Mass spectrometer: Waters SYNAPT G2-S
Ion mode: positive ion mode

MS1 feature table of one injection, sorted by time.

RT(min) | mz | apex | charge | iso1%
7.54 | 402.010 | 2.3e2 | - | -
7.54 | 410.022 | 2.7e2 | - | -
7.56 | 412.013 | 3.6e2 | - | -
7.56 | 141.958 | 3.2e2 | - | -
7.56 | 410.017 | 2.3e2 | - | -
7.57 | 171.148 | 2.5e2 | - | -
7.58 | 411.517 | 2.6e2 | 2 | 64
7.58 | 104.008 | 2.5e2 | - | -
7.58 | 136.062 | 2.2e2 | - | -
7.60 | 115.957 | 2.3e2 | - | -
7.60 | 821.028 | 2.3e2 | - | -
7.60 | 341.089 | 2.1e2 | - | -
7.61 | 455.455 | 2.5e2 | - | -
7.61 | 396.539 | 3.9e2 | 2 | 29
7.61 | 412.015 | 2.9e2 | - | -
7.61 | 214.916 | 2.4e2 | - | -
7.61 | 171.148 | 2.2e2 | - | -
7.62 | 98.960 | 3.2e2 | - | -
7.62 | 137.986 | 3.8e2 | - | -
7.69 | 410.021 | 2.4e2 | - | -
7.69 | 411.517 | 3.2e2 | - | -
7.70 | 136.059 | 2.8e2 | - | -
7.70 | 279.095 | 2.5e2 | - | -
7.71 | 115.956 | 2.2e2 | - | -
7.74 | 125.985 | 2.3e2 | - | -
7.74 | 396.536 | 2.2e2 | 2 | 30
7.75 | 113.963 | 4.1e2 | - | -
7.76 | 396.542 | 2.7e2 | - | -
7.76 | 115.957 | 3.1e2 | - | -
7.78 | 396.539 | 2.4e2 | - | -
7.80 | 411.518 | 3.2e2 | 2 | 46
7.82 | 125.986 | 2.7e2 | - | -
7.82 | 141.957 | 3.1e2 | - | -
7.82 | 171.148 | 3.0e2 | - | -
7.88 | 437.470 | 2.7e2 | - | -
7.88 | 125.984 | 2.5e2 | - | -
7.88 | 428.034 | 2.5e2 | - | -
7.88 | 98.961 | 2.1e2 | - | -
7.89 | 125.985 | 2.8e2 | - | -
7.90 | 411.516 | 3.2e2 | 2 | 36
7.90 | 410.018 | 2.2e2 | - | -
7.90 | 396.538 | 3.1e2 | - | -
7.91 | 104.008 | 2.3e2 | - | -
7.93 | 396.538 | 4.0e2 | - | -
7.94 | 437.472 | 2.8e2 | - | -
7.94 | 72.937 | 2.5e2 | - | -
7.94 | 214.915 | 2.2e2 | - | -
7.95 | 410.021 | 2.5e2 | - | -
7.97 | 125.986 | 2.2e2 | - | -
7.97 | 141.957 | 2.8e2 | - | -
7.98 | 97.968 | 3.8e2 | - | -
7.98 | 412.011 | 3.2e2 | - | -
7.98 | 125.985 | 2.5e2 | - | -
7.98 | 136.061 | 4.2e2 | - | -
7.99 | 133.927 | 2.4e2 | - | -
8.00 | 279.092 | 4.6e2 | - | -
8.02 | 115.956 | 2.6e2 | - | -
8.02 | 428.032 | 2.2e2 | - | -
8.03 | 437.474 | 3.9e2 | - | -
8.03 | 411.515 | 3.8e2 | - | -
8.04 | 396.539 | 4.2e2 | - | -
8.04 | 214.914 | 2.3e2 | - | -
8.04 | 171.147 | 2.3e2 | - | -
8.04 | 437.471 | 4.0e2 | - | -
8.04 | 279.092 | 4.7e2 | - | -
8.06 | 411.518 | 2.2e2 | - | -
8.06 | 410.024 | 2.3e2 | - | -
8.10 | 279.092 | 3.0e2 | - | -
8.10 | 104.008 | 2.8e2 | - | -
8.11 | 125.985 | 3.6e2 | - | -
8.12 | 194.116 | 2.4e2 | - | -
8.12 | 171.148 | 2.3e2 | - | -
8.13 | 131.929 | 3.5e2 | - | -
8.14 | 437.471 | 4.4e2 | - | -
8.14 | 137.986 | 4.2e2 | - | -
8.14 | 411.517 | 3.4e2 | - | -
8.14 | 139.987 | 2.3e2 | - | -
8.14 | 396.544 | 2.1e2 | - | -
8.16 | 411.519 | 5.1e2 | - | -
8.16 | 102.012 | 2.2e2 | - | -
8.16 | 131.929 | 2.6e2 | - | -
8.16 | 214.916 | 2.3e2 | - | -
8.17 | 279.089 | 3.4e2 | - | -
8.17 | 136.060 | 2.8e2 | - | -
8.17 | 410.019 | 2.5e2 | - | -
8.19 | 411.022 | 2.2e2 | - | -
8.22 | 410.020 | 3.5e2 | - | -
8.22 | 428.034 | 2.3e2 | - | -
8.22 | 115.956 | 2.1e2 | - | -
8.22 | 396.539 | 5.0e2 | 2 | 27
8.22 | 437.972 | 2.7e2 | - | -
8.23 | 97.968 | 3.8e2 | - | -
8.24 | 171.148 | 2.7e2 | - | -
8.25 | 821.018 | 2.2e2 | - | -
8.25 | 279.091 | 4.5e2 | 1 | 27
8.27 | 141.957 | 2.6e2 | - | -
8.27 | 115.957 | 2.1e2 | - | -
8.27 | 437.471 | 3.3e2 | 2 | 54
8.28 | 139.987 | 2.3e2 | - | -
8.28 | 133.928 | 2.2e2 | - | -
